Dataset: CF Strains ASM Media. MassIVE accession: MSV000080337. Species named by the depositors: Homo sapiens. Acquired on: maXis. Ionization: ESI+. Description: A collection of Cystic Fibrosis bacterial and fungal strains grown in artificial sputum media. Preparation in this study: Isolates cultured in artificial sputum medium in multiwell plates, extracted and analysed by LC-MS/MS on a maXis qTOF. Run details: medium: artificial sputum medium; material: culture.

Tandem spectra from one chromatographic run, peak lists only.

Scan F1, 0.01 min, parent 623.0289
m/z (Th)  rel. int.
191.9615  1726
204.9733  1510
274.9273  2236
314.9583  1431
331.9553  1628
351.9621  1687
393.9716  2079
413.9789  1628
415.9724  3197
455.9860  5297
475.9888  5118
477.9887  6492
478.9880  1648
540.0046  9416
541.0023  1530
558.0169  3804
559.0135  1648
623.0292  10000

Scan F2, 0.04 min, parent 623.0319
m/z (Th)  rel. int.
251.9885  1253
289.9549  960
291.9400  947
309.9564  1100
331.9488  1059
351.9569  878
352.9460  696
393.9699  1573
413.9873  960
415.9776  1866
455.9853  1852
475.9904  1810
477.9889  2548
540.0039  10000
541.0053  1560
558.0206  1225
621.4264  878
623.0306  9189

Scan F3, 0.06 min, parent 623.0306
m/z (Th)  rel. int.
191.9721  1178
247.9932  1232
287.9442  1903
289.9382  1975
331.9505  1576
393.9705  2700
413.9755  1558
450.8634  1250
455.9879  2084
476.9870  1322
477.9875  5145
478.9777  2010
540.0094  7752
541.0060  1413
541.6863  1359
558.0236  1141
588.5198  1232
623.0336  10000

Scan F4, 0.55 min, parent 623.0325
m/z (Th)  rel. int.
50.0809  1036
162.9968  962
168.0022  1011
191.9609  1060
289.9434  1036
311.9506  1584
331.9507  2229
354.9366  962
393.9731  2594
413.9765  1389
415.9771  1267
455.9816  2534
475.9930  1218
477.0038  1023
477.9887  4847
540.0066  7636
558.0162  2766
623.0299  10000

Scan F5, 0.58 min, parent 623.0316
m/z (Th)  rel. int.
269.9344  1731
287.9481  1170
290.9263  1491
291.9386  1314
331.9488  1426
351.9575  1426
352.9463  1058
370.9366  1106
440.9442  1234
455.9879  2468
475.8801  1106
475.9954  1122
477.9901  2356
479.9824  1186
540.0046  10000
541.0224  1314
558.0145  3157
623.0329  8114

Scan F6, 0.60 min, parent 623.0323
m/z (Th)  rel. int.
247.9285  1238
252.1052  1219
269.9365  1528
289.9420  1625
331.9536  1238
351.9640  2070
353.9535  1257
371.9752  1741
393.9752  3637
413.9776  1334
415.9727  3307
455.9919  2185
475.9842  1722
477.9867  5337
540.0065  10000
541.0133  1470
558.0236  1779
623.0328  8201

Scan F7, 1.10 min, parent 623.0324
m/z (Th)  rel. int.
186.9622  1390
289.9416  1302
291.9391  1197
331.9580  1232
352.0712  1285
393.9677  3414
413.9787  2887
415.9744  2254
455.9912  1549
457.9974  1426
475.9964  3134
477.9883  6054
489.7570  1479
540.0045  7994
541.0098  2464
558.0176  4171
559.0228  1232
623.0303  10000

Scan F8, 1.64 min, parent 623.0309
m/z (Th)  rel. int.
247.9247  1725
248.9901  1872
265.9503  1725
269.0259  1922
289.9452  2143
349.9655  2957
354.9381  1700
373.9590  1897
393.9735  2660
413.9719  1872
415.9715  3129
455.9803  5270
475.9937  2020
477.9875  8546
540.0087  9216
541.0030  3499
558.0197  3844
623.0302  10000

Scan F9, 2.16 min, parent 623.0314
m/z (Th)  rel. int.
123.9982  1200
204.9957  1275
227.9194  1219
311.9554  1332
329.1344  1406
351.9606  1988
352.9513  1200
354.9752  1200
393.9669  2719
395.9733  1520
415.9786  2176
455.9884  1275
476.0003  2345
477.9856  4014
540.0056  8833
540.0661  1275
558.0156  5253
623.0364  10000

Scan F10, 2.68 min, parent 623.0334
m/z (Th)  rel. int.
145.0482  1271
236.8985  1307
250.8005  1216
270.0021  1289
292.9321  1779
352.9372  1471
393.9709  2904
413.9673  1616
415.9738  1852
457.9868  2632
475.9960  2415
477.9911  3176
540.0004  6971
558.0149  1888
560.0265  1361
607.0616  1253
619.9764  1180
623.0331  10000

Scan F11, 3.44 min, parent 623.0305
m/z (Th)  rel. int.
190.9845  1962
199.1492  1774
258.1407  1774
271.1231  1936
288.9442  2312
291.9423  2984
336.9590  1774
361.8430  1828
393.9726  4247
395.9703  2069
415.9729  2931
475.6938  1936
475.9981  4785
477.9872  4382
478.9901  2016
540.0067  5753
558.0172  3333
623.0320  10000

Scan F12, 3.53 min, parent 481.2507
m/z (Th)  rel. int.
86.0963  941
110.0692  923
139.0377  1492
153.0633  1226
167.1248  941
184.1029  1013
188.0373  977
201.1223  995
218.1469  1030
252.1223  10000
254.1228  1332
274.1099  1048
289.1471  923
303.1509  1013
311.2092  1172
385.9947  1083
406.1214  941
446.2237  959

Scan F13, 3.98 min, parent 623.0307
m/z (Th)  rel. int.
112.1141  1788
189.9639  1788
190.8883  1735
230.1484  1761
232.0674  1761
284.6855  1788
331.9527  2629
351.9702  2060
373.9673  2385
393.9653  1870
416.9648  1842
475.9896  1842
477.9967  3414
505.1407  1978
540.0046  9945
558.0208  6798
559.0355  2222
623.0312  10000

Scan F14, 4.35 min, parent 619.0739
m/z (Th)  rel. int.
84.0794  3181
91.0574  3057
136.0771  2852
157.1333  2852
247.9406  3430
279.0292  3098
290.9856  2810
310.9466  3018
310.9921  3057
331.9628  2644
393.9714  3018
413.9807  2686
414.9705  3389
415.9760  4380
417.9562  2727
475.9955  4751
477.9902  6982
540.0071  10000

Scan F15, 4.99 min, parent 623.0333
m/z (Th)  rel. int.
61.0707  1510
164.9298  1490
171.9572  1412
274.9360  1393
350.8861  1725
352.0078  1452
353.9550  2021
353.9781  1648
354.9341  1471
395.9800  1432
396.9642  1589
413.9805  2471
415.9616  2432
475.9924  2844
477.9844  6667
540.0056  8629
558.0221  3473
623.0294  10000

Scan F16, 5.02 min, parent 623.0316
m/z (Th)  rel. int.
87.0508  2090
190.9957  1745
209.1042  1745
291.9434  2482
316.9696  1843
351.9557  2359
352.9578  2016
393.9664  2039
413.9770  2212
415.9761  2114
455.9880  4251
476.0028  4988
476.9975  1843
477.9887  4792
540.0069  9318
541.0118  2139
558.0148  2851
623.0317  10000

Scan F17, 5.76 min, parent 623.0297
m/z (Th)  rel. int.
145.0360  2015
156.8766  2015
164.9221  1642
204.9786  1840
264.2695  2711
282.2781  2388
283.2787  2761
351.9588  1840
373.9504  1792
393.9710  1691
413.9734  3035
416.9555  2214
455.9914  2264
540.0018  7786
541.0176  2835
556.0483  1891
620.3995  1840
623.0333  10000

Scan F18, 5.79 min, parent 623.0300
m/z (Th)  rel. int.
204.9700  1564
246.9336  1544
247.9091  1651
264.2657  2022
282.2824  3021
290.9922  1609
311.9356  1478
352.0188  1716
393.9717  2956
395.2390  1370
415.9807  2804
455.9767  2652
475.9942  3391
477.9910  1955
540.0062  5151
541.0129  2587
558.0201  3456
623.0333  10000

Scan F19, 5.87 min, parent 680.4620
m/z (Th)  rel. int.
177.0303  2020
202.1088  1986
327.2549  1644
343.0183  1610
358.9265  1849
362.0477  1951
372.1634  1644
413.2521  2192
444.6511  2294
452.9851  1849
453.1840  2637
496.2721  1781
549.1983  1610
601.0765  1918
622.0282  2123
650.9216  1677
673.4382  1644
680.4623  10000

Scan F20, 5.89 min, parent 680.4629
m/z (Th)  rel. int.
122.9138  3122
133.0999  3180
149.0252  3526
199.0205  2776
312.1115  3411
325.1796  2890
364.9545  2948
400.9626  3180
406.0698  3411
408.9751  3702
423.1907  3007
453.1828  3641
458.9147  3180
496.9896  3065
608.3942  3932
618.9667  2948
621.0406  3469
680.4661  10000

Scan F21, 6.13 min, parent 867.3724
m/z (Th)  rel. int.
116.9860  670
238.9219  449
270.1391  534
328.2300  492
360.2720  483
393.3013  492
399.1972  432
437.1981  1051
438.2050  703
452.1687  500
452.2702  458
453.1671  10000
454.1729  4221
455.1642  2246
456.1663  856
457.1707  492
659.0917  449
749.8078  483

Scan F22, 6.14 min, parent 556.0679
m/z (Th)  rel. int.
149.0276  1450
191.0802  2057
249.0432  2186
273.0692  1753
289.0627  1450
301.0618  1472
321.0831  1407
346.0564  1493
361.0793  3074
364.0701  1559
371.0748  1797
374.0561  2554
389.0775  1602
421.1014  10000
422.1031  3464
437.1966  5132
438.1915  1559
483.0101  2013

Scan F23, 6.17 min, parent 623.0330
m/z (Th)  rel. int.
103.9949  1781
268.9935  2039
277.1388  3045
294.9357  1982
324.1362  2615
371.9688  1982
393.9800  5115
413.9839  2443
415.9719  2557
417.9766  2039
437.1918  3102
476.7744  1867
477.9898  4970
480.0092  1924
523.2794  1924
540.0088  8622
558.0245  3822
623.0295  10000

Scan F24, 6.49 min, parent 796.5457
m/z (Th)  rel. int.
142.9680  6051
164.9324  3698
184.0746  5545
374.8485  4621
403.1108  4200
407.1559  4788
408.7700  3864
425.2254  5796
475.2045  3949
518.9186  4119
594.3792  4285
599.1185  4370
617.8938  3949
685.2403  4370
699.0060  3698
757.0756  4285
791.7803  3613
796.5568  10000

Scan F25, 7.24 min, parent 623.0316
m/z (Th)  rel. int.
137.1365  2183
289.9489  1994
310.3510  2089
331.9515  2817
351.9648  3006
354.9642  2246
373.9562  1994
393.4117  1898
415.9726  3386
433.9818  2405
457.9792  2468
475.9951  2468
477.9905  3069
540.0038  7723
541.0093  3197
558.0129  3039
621.3972  1898
623.0311  10000

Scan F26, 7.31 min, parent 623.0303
m/z (Th)  rel. int.
145.0123  1868
162.0477  1931
184.0789  2185
247.2089  1899
331.9473  2185
344.1643  1962
351.9581  2500
365.4485  2563
393.9731  4558
394.9842  2121
415.9801  2342
447.0730  1931
455.9901  3007
475.9958  3007
477.9903  6238
540.0027  6840
558.0142  3166
623.0297  10000

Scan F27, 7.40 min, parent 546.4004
m/z (Th)  rel. int.
89.0672  849
93.0677  728
100.0776  903
103.0565  876
104.9926  728
107.0887  889
121.0634  1617
149.0213  862
188.0048  768
228.9705  795
285.1803  984
292.2451  822
319.2245  1401
321.2236  755
341.3047  849
379.1682  10000
380.2299  741
543.3222  836

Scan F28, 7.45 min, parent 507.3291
m/z (Th)  rel. int.
86.0079  1075
108.0949  1094
124.1200  1036
127.0404  1248
135.1146  1382
136.0516  1996
153.1268  5220
171.1408  1285
172.1460  1152
174.0410  1132
227.1429  1132
229.1606  1132
239.1063  1075
277.2159  1267
301.7166  1229
358.8171  1305
368.3268  1094
507.3331  10000

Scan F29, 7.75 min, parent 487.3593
m/z (Th)  rel. int.
99.0758  1379
102.0921  1133
129.0581  1331
132.0996  1232
158.9100  1428
185.0970  1602
187.1255  1379
188.9381  1552
212.1149  1428
270.9697  1305
329.1491  1256
336.9741  1331
339.1671  1749
343.2158  1207
356.2125  1182
379.2490  1379
473.1442  1355
487.3555  10000

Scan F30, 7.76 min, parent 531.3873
m/z (Th)  rel. int.
142.0308  760
151.0731  856
212.1092  970
218.0827  1179
238.1085  779
261.1585  760
264.2645  1388
331.1791  912
357.1474  703
358.2715  1160
363.3122  970
386.8237  1216
405.1732  894
416.2068  856
460.1677  950
461.2173  723
529.4260  817
531.3885  10000

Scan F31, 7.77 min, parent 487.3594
m/z (Th)  rel. int.
107.0847  1520
142.0521  1710
172.9989  1045
234.1103  1140
243.0323  1235
260.8374  1212
301.1888  1212
343.2207  1188
354.1671  1306
359.0056  1306
365.3915  1116
379.3459  998
466.8568  1021
480.5323  1235
484.3833  1164
485.3156  1116
485.3989  1259
487.3573  10000

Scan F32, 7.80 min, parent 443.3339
m/z (Th)  rel. int.
97.0973  1000
124.1179  1808
145.1008  1154
168.1364  981
179.0301  1307
189.1131  1270
260.9497  1173
283.2606  2135
284.2661  2096
309.2210  1135
340.3153  2500
341.3285  1558
351.2588  1230
360.1891  1154
384.3567  1346
399.2291  1538
440.4216  1038
443.3312  10000

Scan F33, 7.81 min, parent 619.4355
m/z (Th)  rel. int.
185.9418  3232
246.9089  3018
314.2786  2544
321.2358  6855
323.1075  2932
323.1575  2544
351.2452  3232
393.9697  4827
415.9721  2759
430.2495  2585
459.3023  2457
461.1062  2371
477.9895  7456
511.8788  2932
540.0030  9653
558.0168  5259
565.1749  2371
619.4426  10000

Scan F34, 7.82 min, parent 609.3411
m/z (Th)  rel. int.
115.0441  955
176.0611  801
184.0709  755
256.8337  663
271.1237  693
293.9673  770
297.2381  801
317.1327  693
344.2161  740
346.9581  817
379.1602  678
426.4073  1048
438.3818  663
439.5229  970
497.0034  724
519.1320  863
607.3409  693
609.3408  10000

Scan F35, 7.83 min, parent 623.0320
m/z (Th)  rel. int.
98.9869  2264
264.2669  3978
266.9341  2373
267.1159  2264
290.0575  2264
322.2448  4052
342.8124  4382
351.9579  2483
365.2283  2264
415.9793  5476
455.9856  2738
477.0137  2483
540.0042  8981
558.0215  4236
604.5909  2629
619.4318  6828
620.4374  2884
623.0287  10000

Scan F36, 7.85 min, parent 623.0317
m/z (Th)  rel. int.
123.1168  2086
161.0473  1994
218.9174  1964
264.2657  3282
264.9825  1994
289.9493  1994
321.2377  4080
322.2395  2362
322.2644  2760
393.9602  2546
455.9966  2362
540.0018  10000
558.0231  2792
597.6509  2178
619.4397  4112
620.4449  3036
621.2990  2178
623.0363  7240

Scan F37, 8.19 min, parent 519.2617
m/z (Th)  rel. int.
155.0945  677
202.1034  1015
218.0565  627
243.0822  702
251.0435  589
256.9739  777
271.1403  627
307.1172  739
313.2157  627
343.1697  614
343.2286  652
395.9675  602
405.1056  727
405.3097  602
473.3006  614
487.3415  727
517.3527  789
519.2592  10000

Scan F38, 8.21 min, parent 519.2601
m/z (Th)  rel. int.
89.0072  1011
103.0948  1318
107.0867  1143
136.0470  1384
185.0728  1472
244.0592  1252
251.0445  1033
254.1359  1011
257.0309  1077
279.3217  1055
283.1553  1099
309.1058  1230
319.1287  1208
364.1690  2219
479.2781  1274
503.4007  1274
516.3862  1318
519.2594  10000

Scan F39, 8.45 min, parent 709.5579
m/z (Th)  rel. int.
184.0716  776
210.8257  789
219.1702  1436
226.1375  673
295.1509  776
310.2355  815
313.2728  1074
320.2979  764
349.2647  737
353.2672  7256
354.2694  2471
355.2682  750
378.3351  1100
379.2813  10000
380.2867  2769
382.3134  919
614.5090  699
663.4676  724

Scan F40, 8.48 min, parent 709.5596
m/z (Th)  rel. int.
93.0717  878
124.0782  863
164.0073  1078
223.0901  817
247.2342  1063
347.0508  770
353.2652  10000
354.2697  1110
356.4419  817
379.2810  3328
379.3332  786
380.2787  2942
383.0800  878
466.3721  770
497.1721  786
551.3486  832
593.2758  786
645.0021  940

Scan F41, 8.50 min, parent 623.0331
m/z (Th)  rel. int.
167.9973  1719
184.0768  2603
264.2721  3032
269.9333  1719
270.9295  1599
287.9587  2316
309.9485  1576
331.9501  1576
348.9526  1552
371.2473  1647
375.8307  1719
415.9755  2197
439.4261  1743
458.9828  2029
477.9918  1743
540.0054  10000
558.0150  2723
623.0303  4606

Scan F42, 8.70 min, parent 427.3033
m/z (Th)  rel. int.
79.9677  1220
80.9555  1172
87.0970  1043
109.1056  1188
119.0849  1765
123.1186  1300
136.0606  1204
140.0686  1091
148.1236  1091
185.1156  1124
235.1419  1124
242.2855  1060
253.1001  1043
296.1723  1172
410.3302  1188
425.2866  2198
425.3617  1830
427.3050  10000

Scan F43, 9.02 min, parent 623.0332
m/z (Th)  rel. int.
164.8891  1818
178.0394  1605
242.2860  2112
250.2529  1605
264.2649  6204
265.2718  1657
282.2774  3261
283.2790  1818
310.3021  1631
314.2786  1578
405.2131  2085
412.8072  1711
477.9852  1711
540.0030  1818
577.8011  1684
604.6078  4572
619.4542  1978
623.0331  10000

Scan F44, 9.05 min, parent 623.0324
m/z (Th)  rel. int.
133.0886  1332
157.1310  1276
201.1266  1276
252.2769  1707
264.2694  8518
265.2689  1332
266.2719  1276
283.2892  1764
341.2058  1444
393.3056  1332
540.0074  1332
550.9142  1295
569.6547  1332
574.4567  1370
586.8531  1389
604.6052  3321
605.5951  1313
623.0353  10000

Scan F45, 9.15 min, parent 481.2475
m/z (Th)  rel. int.
95.0862  964
97.0971  801
126.0183  831
129.1392  816
156.0808  1187
169.9686  1009
269.9395  1039
292.0781  1143
310.2525  861
326.2862  1113
340.3244  786
424.2122  786
425.1883  1379
441.2990  861
449.0455  846
478.3550  1009
479.2206  891
481.2483  10000

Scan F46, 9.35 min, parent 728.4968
m/z (Th)  rel. int.
117.0870  1265
157.1189  1528
164.0451  1245
164.9144  1189
184.0754  10000
186.1201  2245
203.0591  1245
215.1438  3831
233.1747  2661
244.1660  2452
273.1925  1189
291.2262  1377
560.6090  1226
591.5348  1830
685.4335  8848
686.4359  6470
687.4684  1622
728.4873  1660

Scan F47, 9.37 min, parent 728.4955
m/z (Th)  rel. int.
117.0929  2905
136.0516  1306
175.1321  2612
184.0746  6104
184.1042  1676
186.1233  2827
203.0480  1267
215.1437  2358
220.8685  1462
291.2184  2106
322.3218  1287
591.5354  2008
620.4164  1910
683.4047  1423
685.4338  10000
686.4437  7036
687.4479  3176
728.4935  3003

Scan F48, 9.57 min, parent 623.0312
m/z (Th)  rel. int.
103.0403  989
109.1048  1021
252.2741  1021
264.2667  10000
282.2795  1853
282.3128  1115
287.9493  1507
441.2996  1052
475.9873  1492
477.9900  1727
540.0049  3422
558.0128  2135
559.0142  1146
619.3608  1303
620.4985  1115
620.9097  1240
621.4599  1130
623.0341  6389

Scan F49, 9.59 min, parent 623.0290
m/z (Th)  rel. int.
123.9937  1088
230.9000  1028
260.1601  1088
264.2675  10000
265.2691  2070
282.2758  2568
308.9411  1088
311.0095  1042
353.9571  1979
357.0530  1480
415.9736  1360
455.9865  1299
475.9964  1450
477.9927  1315
540.0079  2840
547.2195  997
558.0169  1586
623.0312  5075

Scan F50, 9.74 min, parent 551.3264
m/z (Th)  rel. int.
96.0832  1456
123.1187  1704
124.1000  1678
165.1646  1482
204.1114  1605
219.1463  1456
245.2434  1482
264.2676  10000
265.2767  2074
282.2797  2173
283.2892  1827
303.1890  1407
379.4343  1432
421.3806  1506
447.3918  1581
449.3490  1432
549.6262  1581
551.3244  9702

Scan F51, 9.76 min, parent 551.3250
m/z (Th)  rel. int.
116.0202  1469
167.1374  1370
193.0833  1250
211.1196  1270
238.2508  1230
252.1299  1190
252.2763  1171
264.2672  7598
265.2676  1587
265.2904  1230
278.2827  2084
282.2750  3831
283.0942  1210
298.3489  1488
338.1027  1250
367.3042  1171
503.3590  1171
551.3260  10000

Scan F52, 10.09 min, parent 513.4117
m/z (Th)  rel. int.
123.1209  1283
132.0767  1261
175.1467  1174
200.8754  1456
222.9589  1218
255.1220  1434
266.1644  1218
283.2553  2108
318.7910  1543
336.7974  1305
337.8209  1174
346.1581  1174
426.2300  1414
469.3099  1152
471.8058  1261
494.1129  1218
510.5016  1414
513.4143  10000

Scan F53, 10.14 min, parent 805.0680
m/z (Th)  rel. int.
117.0915  10000
118.0935  1199
131.0300  1301
135.0940  1525
139.0775  1443
157.1085  1687
175.1315  3252
184.0745  4939
186.1258  2805
215.1471  2439
233.1753  1992
255.1725  2114
273.1868  1464
310.2314  1301
408.2952  2460
564.3612  1260
581.2229  1260
661.6122  1870

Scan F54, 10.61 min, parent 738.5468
m/z (Th)  rel. int.
81.8954  1483
123.1385  1062
179.0112  1190
184.0724  1099
215.1654  1208
233.1739  1044
233.1982  1245
559.5048  1245
569.4114  1080
597.4778  1447
600.4907  1117
639.6045  1245
643.4865  1044
686.1660  1208
735.4501  2380
735.9207  1154
736.4733  1520
738.5450  10000

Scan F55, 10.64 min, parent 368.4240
m/z (Th)  rel. int.
82.9439  781
116.1059  938
123.1142  1116
134.1014  982
135.1208  960
145.1029  1272
158.1138  1317
162.9062  1295
221.1162  1250
227.1245  781
256.1005  1005
282.2755  692
302.2825  982
306.1518  1116
315.6714  759
324.3233  2812
345.9025  1295
368.4208  10000

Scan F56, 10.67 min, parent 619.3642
m/z (Th)  rel. int.
162.9621  3020
173.0952  3750
248.9898  3125
252.2700  4636
264.2672  8540
264.3018  3645
282.2764  5000
285.8604  3074
311.3141  3230
421.4618  3333
472.0239  4062
507.0408  3074
540.0079  4739
540.0557  3542
558.0256  4011
579.3488  3230
616.4946  3125
619.3646  10000

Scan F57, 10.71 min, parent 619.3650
m/z (Th)  rel. int.
131.0325  2266
250.2623  2500
252.2708  3867
260.1700  2656
264.2694  5039
265.2698  2266
270.9860  2539
282.2838  2891
286.3082  2656
328.2661  2383
349.2572  3203
373.9640  3281
455.9951  2617
475.9937  4531
477.9907  3867
540.0029  6016
573.3461  2461
619.3655  10000

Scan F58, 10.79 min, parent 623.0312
m/z (Th)  rel. int.
82.0611  3223
135.0794  3509
264.2643  10000
265.2778  3699
266.2797  3271
282.2798  4597
284.2951  3509
340.3613  3128
385.2063  3509
475.9919  4219
477.9886  3223
511.2555  5168
540.0040  8674
558.0125  4597
605.5922  3223
619.3726  4882
620.3790  5831
623.0276  8534

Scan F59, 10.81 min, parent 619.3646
m/z (Th)  rel. int.
111.0789  2205
124.1310  2323
211.9758  2559
228.1475  2874
255.0713  2441
262.1518  2441
264.2690  4409
265.2701  2126
290.9210  2520
291.2229  2166
427.3019  2205
455.9850  2520
540.0026  6655
558.0340  3149
559.5171  2362
573.3606  2126
616.5856  2166
619.3627  10000

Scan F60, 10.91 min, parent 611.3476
m/z (Th)  rel. int.
88.0773  1232
95.0880  1232
149.1292  1272
177.1197  1293
183.8141  1591
218.2142  1252
261.1706  1173
263.1967  1293
265.1984  1232
279.2444  1113
313.1801  10000
313.2249  1769
314.1836  3479
521.3972  1153
553.3900  6602
554.3909  4075
555.3988  1490
609.3344  3440

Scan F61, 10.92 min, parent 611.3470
m/z (Th)  rel. int.
87.0453  1011
98.0986  888
113.0948  1118
115.0776  888
184.8831  903
245.0907  1041
263.2013  1577
313.1793  10000
313.2216  1516
314.1855  2144
315.1796  1425
445.0148  858
552.6451  1026
553.3891  6904
554.3978  2480
565.4101  950
609.3387  2435
609.5071  1409

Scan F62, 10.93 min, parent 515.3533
m/z (Th)  rel. int.
137.0641  1016
147.1140  1155
166.1009  856
229.1963  856
243.0999  1295
253.1349  936
272.1418  1016
274.2743  996
280.8613  1434
283.2607  1813
305.8147  876
336.7946  1295
397.4469  1195
468.3086  996
469.3420  1494
470.2981  897
513.5836  897
515.3508  10000

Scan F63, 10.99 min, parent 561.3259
m/z (Th)  rel. int.
180.8940  1445
222.1287  1375
243.1034  1516
282.2824  2537
309.3286  1422
310.3103  3389
317.1960  1398
327.3410  1351
372.2399  1516
392.2376  1304
394.3032  1279
422.0545  1232
435.2073  1516
467.9609  1541
508.3317  1375
559.3798  4929
559.5179  10000
561.3256  8223

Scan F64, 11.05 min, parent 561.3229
m/z (Th)  rel. int.
217.0738  1428
221.2230  1504
234.0187  1354
264.2734  2130
282.2787  4636
292.2924  1378
310.3094  4712
334.7261  1428
358.3087  1554
457.3443  1504
509.0667  1278
516.3243  2380
535.0767  1378
556.5922  1328
559.3832  4912
559.4276  1654
559.5158  10000
561.3232  5161

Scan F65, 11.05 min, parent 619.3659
m/z (Th)  rel. int.
130.1556  1544
233.9062  1235
236.2347  1259
240.2492  1283
252.2819  1306
264.2362  1733
264.2675  4941
282.2784  1306
340.3540  1449
413.9829  1497
529.5456  1306
541.0525  1663
556.4233  1331
558.0986  1283
558.7327  1331
600.5593  1497
616.5822  1354
619.3646  10000

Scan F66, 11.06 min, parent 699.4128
m/z (Th)  rel. int.
87.0470  402
100.0794  450
117.0891  497
137.1038  536
156.1405  450
184.0713  1270
223.0686  489
240.2416  591
294.2803  457
313.2957  465
341.0252  473
499.3138  434
515.0039  418
577.5168  465
578.5075  410
641.5215  434
697.6694  489
699.4094  10000

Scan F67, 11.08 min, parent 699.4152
m/z (Th)  rel. int.
98.9868  1145
109.0996  886
141.0398  1053
173.1558  1023
175.0363  840
177.1122  1008
181.9007  840
184.0724  2382
269.1696  916
327.1937  870
449.9692  840
491.2365  901
542.4410  992
599.5050  855
679.4507  977
696.5420  931
697.5444  1069
699.4113  10000

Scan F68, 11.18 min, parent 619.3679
m/z (Th)  rel. int.
123.0417  1987
178.9025  1821
209.1148  2020
245.9385  1755
264.2695  3179
265.2899  1821
282.2755  2086
283.2758  2549
360.3138  1987
477.9877  1854
533.6942  1821
540.0083  2549
553.5114  2152
557.5031  2152
563.3195  1920
616.5768  2615
617.4569  2450
619.3679  10000

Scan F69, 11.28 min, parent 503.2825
m/z (Th)  rel. int.
88.0498  2170
95.0848  1847
142.8994  1613
161.0979  1525
191.0264  1554
239.2483  1613
255.2308  1583
275.1716  1907
317.1721  1407
364.4239  1407
367.3441  1700
399.2419  2229
400.2474  1877
429.1255  1378
457.2768  6187
500.5215  1583
501.3447  1495
503.2865  10000

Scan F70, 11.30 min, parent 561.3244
m/z (Th)  rel. int.
139.1083  1132
222.8701  1111
264.2972  1068
267.2769  1089
282.2814  3589
310.3091  4146
311.2939  1367
327.3334  1175
363.1606  1367
399.2390  1560
457.2857  1218
503.3098  1132
513.4271  1218
515.3179  2244
516.3209  1837
559.3831  10000
559.5150  5449
561.3203  9102

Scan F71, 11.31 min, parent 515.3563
m/z (Th)  rel. int.
52.0684  1206
119.9545  1118
120.9712  1228
283.2657  1162
284.8168  1053
285.8073  1338
327.3340  1053
336.7990  1075
343.8214  1118
363.8352  1272
381.8048  1075
397.7926  1710
398.3598  1360
459.3407  1075
471.8091  1316
512.4547  1075
512.4881  1096
515.3528  10000

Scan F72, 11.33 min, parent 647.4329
m/z (Th)  rel. int.
135.1118  1022
153.1250  967
182.1931  1041
252.2631  985
263.2700  2007
264.2671  10000
265.2690  1672
282.2803  2695
284.1193  1394
351.3071  1041
376.3356  1078
605.6122  1041
606.4902  948
628.6329  1060
632.6315  1190
645.4251  948
645.5093  948
647.4316  2769

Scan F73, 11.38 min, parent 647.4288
m/z (Th)  rel. int.
93.0715  1025
101.0703  1006
121.1002  1100
203.9384  930
212.0454  1006
264.2689  10000
265.2727  1632
282.2782  2922
283.2455  911
307.2909  1063
310.3090  1025
357.3276  948
380.1049  1006
444.0601  1404
528.9972  1025
577.4330  1063
603.3251  1177
647.4328  4382

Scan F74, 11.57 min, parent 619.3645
m/z (Th)  rel. int.
205.1093  1381
208.8930  1483
211.0967  1458
216.9242  1611
242.0411  1740
264.2687  3784
280.2354  1534
282.2934  1637
449.0665  1663
457.9690  1509
475.9797  1943
480.3874  1406
539.9982  3811
573.3608  2710
616.6630  1586
617.4504  1969
617.4797  2174
619.3687  10000
